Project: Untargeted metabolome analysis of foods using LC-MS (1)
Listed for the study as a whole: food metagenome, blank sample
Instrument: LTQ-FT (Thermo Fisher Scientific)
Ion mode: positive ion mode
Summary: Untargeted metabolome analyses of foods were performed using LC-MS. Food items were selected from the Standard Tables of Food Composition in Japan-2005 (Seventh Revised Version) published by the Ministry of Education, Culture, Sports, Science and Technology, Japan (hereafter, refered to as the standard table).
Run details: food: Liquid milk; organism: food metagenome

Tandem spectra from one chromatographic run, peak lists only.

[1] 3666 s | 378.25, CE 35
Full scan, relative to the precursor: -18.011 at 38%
mass/charge: 119.1500; 123.1121; 135.1291; 136.9666; 140.9750; 145.1195; 147.1288; 148.9767; 155.0042; 161.0876; 165.0081; 166.9845; 168.8507; 173.0888; 177.0124; 179.2060; 189.1429; 197.1250; 207.2598; 218.2358; 227.1428; 242.8591; 273.3296; 286.9180; 287.8986; 289.1902; 291.0947; 292.1183; 297.1135; 307.8692; 315.2776; 342.7657; 358.7486; 360.3188; 361.2417; 363.3744
I(rel): 0.13; 0.20; 0.14; 0.46; 0.08; 0.15; 0.21; 0.15; 0.15; 0.29; 0.32; 0.16; 0.13; 0.15; 0.22; 0.17; 0.18; 0.29; 0.24; 0.14; 0.11; 0.21; 0.10; 0.32; 0.26; 0.16; 0.10; 0.25; 0.22; 0.15; 0.14; 0.82; 0.08; 1.00; 0.77; 0.12

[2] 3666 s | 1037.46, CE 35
mass/charge: 434.9377; 440.3795; 548.5269; 702.2664; 796.8235; 856.0402; 894.7000; 963.1226; 967.1133; 1008.5289
I(rel): 0.42; 0.16; 0.23; 0.76; 0.26; 0.30; 0.76; 0.99; 1.00; 0.12

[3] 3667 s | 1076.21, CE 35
mass/charge: 488.9595; 512.4450; 513.3687; 542.2906; 576.7034; 725.0680; 742.3417; 754.9367; 785.7828; 786.9722; 791.7794; 825.9982; 826.6741; 829.9811; 864.1014; 896.8973; 898.9576; 965.9214; 966.6378; 968.3610; 977.0027; 978.4773; 984.9601; 1011.8730; 1015.2817; 1022.6450; 1031.1367; 1034.5068; 1041.2256
I(rel): 0.06; 0.08; 0.21; 0.33; 0.16; 0.48; 0.16; 0.75; 0.26; 0.10; 0.71; 0.24; 0.53; 0.06; 0.15; 0.07; 0.27; 0.11; 0.39; 0.06; 0.72; 0.13; 0.84; 0.80; 0.09; 0.13; 1.00; 0.07; 0.50

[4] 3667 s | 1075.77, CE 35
mass/charge: 901.2937; 978.7656; 1065.5444
I(rel): 1.00; 0.32; 0.37

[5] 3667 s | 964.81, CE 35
mass/charge: 525.3350; 765.6546; 776.8838; 802.9577; 856.5502; 923.5464; 937.6854; 949.6564
I(rel): 0.07; 1.00; 0.26; 0.09; 0.13; 0.35; 0.16; 0.45

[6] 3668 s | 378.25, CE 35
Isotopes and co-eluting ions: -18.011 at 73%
mass/charge: 125.1074; 132.9794; 135.1163; 137.1131; 147.1679; 153.1966; 155.1961; 155.9675; 161.1351; 165.1059; 171.0263; 175.0900; 177.1506; 182.9658; 186.8631; 189.8096; 195.2066; 202.9630; 217.0047; 232.2331; 237.2144; 273.0496; 288.9863; 291.2694; 295.1927; 306.2189; 307.3357; 329.0233; 332.2763; 334.1797; 337.1055; 342.9514; 347.9272; 356.4105; 360.0167; 361.0488
I(rel): 0.15; 0.09; 0.11; 0.30; 0.10; 0.10; 0.15; 0.08; 0.14; 0.21; 0.29; 0.33; 0.54; 0.11; 0.09; 0.11; 0.13; 0.17; 0.33; 0.12; 0.10; 0.09; 0.44; 0.09; 0.14; 0.30; 0.15; 0.10; 0.23; 0.37; 0.20; 0.68; 0.26; 0.09; 1.00; 0.53

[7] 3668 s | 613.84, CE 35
mass/charge: 293.1956; 369.2130; 425.3204; 464.0677; 540.0452; 549.2070; 549.9444; 555.3269; 557.1953; 577.6722; 582.7291; 595.3348; 596.5735; 604.7842; 605.5242
I(rel): 0.19; 0.23; 0.25; 0.52; 0.38; 0.33; 1.00; 0.72; 0.38; 0.58; 0.47; 0.99; 0.35; 0.47; 0.14

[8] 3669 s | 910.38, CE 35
mass/charge: 666.1432; 673.8568; 743.7395; 781.5238; 791.3945; 816.4173; 856.4106; 865.4644; 872.1862; 889.6513; 890.3835; 893.4789; 898.1131; 898.7544
I(rel): 0.04; 0.25; 0.23; 0.11; 0.36; 0.12; 0.06; 0.20; 0.17; 1.00; 0.03; 0.09; 0.25; 0.08

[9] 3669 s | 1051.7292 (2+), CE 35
mass/charge: 582.7485; 1450.6897; 1737.1698; 1801.7816; 1818.3518; 1861.3030; 1895.2643; 1897.1071; 1902.2618; 1908.9319; 1913.4935; 1915.5963; 1926.5452; 1936.6228; 1937.6151; 1954.4548; 1956.4558; 1959.2286; 1962.7786; 1963.5277; 1967.2565; 1968.9628; 1972.5950; 1973.8112; 1975.3181; 1976.6522; 1980.6384; 1981.2865; 1983.6449; 1985.0707; 1985.9342; 1988.7428; 1991.7340; 1992.3734; 1996.1199; 1998.0048
I(rel): 0.08; 0.13; 0.05; 0.05; 0.06; 0.28; 0.07; 0.05; 0.09; 0.07; 0.08; 0.08; 0.50; 0.16; 0.06; 0.08; 0.07; 0.28; 0.08; 0.12; 0.90; 0.06; 1.00; 0.27; 0.07; 0.08; 0.06; 0.08; 0.55; 0.20; 0.28; 0.16; 0.18; 0.20; 0.26; 0.55

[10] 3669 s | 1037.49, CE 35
mass/charge: 386.9628; 414.4373; 609.4341; 888.9355; 1008.7224; 1009.7561; 1019.4142
I(rel): 0.29; 0.77; 1.00; 0.60; 0.62; 0.14; 0.35

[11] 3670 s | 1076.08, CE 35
mass/charge: 420.8850; 539.6274; 722.3607; 754.6573; 864.5120; 938.0449; 986.7112; 1035.1230; 1039.2866; 1054.6339; 1063.2455
I(rel): 0.06; 0.04; 0.14; 0.16; 0.05; 0.22; 0.02; 0.30; 0.02; 1.00; 0.22

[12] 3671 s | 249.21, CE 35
mass/charge: 116.9261; 149.0302; 152.9511; 172.9559; 174.9044; 189.0215; 203.0931; 208.0295; 221.2278; 228.7443; 231.1821; 233.1567
I(rel): 0.09; 0.02; 0.03; 1.00; 0.11; 0.04; 0.03; 0.05; 0.02; 0.03; 0.17; 0.02
